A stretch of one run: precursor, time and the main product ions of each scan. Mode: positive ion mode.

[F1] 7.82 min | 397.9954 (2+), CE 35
strong (>30%): 352.027 274.006 226.038
medium (5-30%): 384.053 380.022 370.038 366.043 354.005 255.995 248.032 226.025 225.016 208.028 198.006

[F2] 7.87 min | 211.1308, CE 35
strong (>30%): 211.131 197.013 109.101 95.086 84.087 81.070 56.965

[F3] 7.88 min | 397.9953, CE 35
strong (>30%): 352.027 255.995 208.028
medium (5-30%): 354.004 334.017 274.006 248.033 237.984 226.039 225.017 207.006 193.003 190.017 121.851

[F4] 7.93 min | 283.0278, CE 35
strong (>30%): 256.028 239.791 197.012 179.001 111.080 109.101 105.033 95.086 83.086 81.070 69.070 67.054 57.070 56.965

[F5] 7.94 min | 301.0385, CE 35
strong (>30%): 255.113 197.012 179.002
medium (5-30%): 287.050 283.107 240.089 227.118 227.081 212.095 210.091 199.123 183.023 160.991 105.033

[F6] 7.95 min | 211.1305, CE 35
strong (>30%): 197.012 179.002 56.965
medium (5-30%): 211.131 196.974 168.979 160.991 140.985 105.034 57.935
weak (<5%): 183.032 141.908 93.070 81.070

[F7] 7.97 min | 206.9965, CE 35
strong (>30%): 181.035 84.960
medium (5-30%): 199.045 195.050 186.045 163.024 144.992 105.034 102.970 98.987 77.008 59.058 58.998 56.965

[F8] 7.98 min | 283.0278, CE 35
strong (>30%): 197.012 184.812 179.002 123.080 109.101 105.033 97.065 95.086 84.960 83.086 81.070 69.070 67.054 57.070

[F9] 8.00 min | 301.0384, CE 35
strong (>30%): 255.112 227.118 197.012 179.001
medium (5-30%): 234.776 105.033 60.081

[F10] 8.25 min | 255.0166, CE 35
strong (>30%): 229.075 211.065 201.006 121.101 119.086 109.101 107.086 105.034 95.086 81.070 69.070 57.070 56.965 55.054

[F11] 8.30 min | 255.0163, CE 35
strong (>30%): 229.075 211.064 201.005 155.000 134.114 133.065 121.101 109.101 95.086 83.086 81.070 57.070 56.965 55.054

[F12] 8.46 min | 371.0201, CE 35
strong (>30%): 295.023 269.042 217.084 199.073
medium (5-30%): 357.024 339.013 313.032 254.011 251.031 225.052 215.087 197.076 181.062 180.080

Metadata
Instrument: Thermo Orbitrap ID-X tribrid
Run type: pooled QC
Run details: chromatography: Reversed phase; Thermo Accucore C18 (100 2.1mm, 2.6um); material: Blood (plasma)
Project: Metabolomics of COVID patients
Accession: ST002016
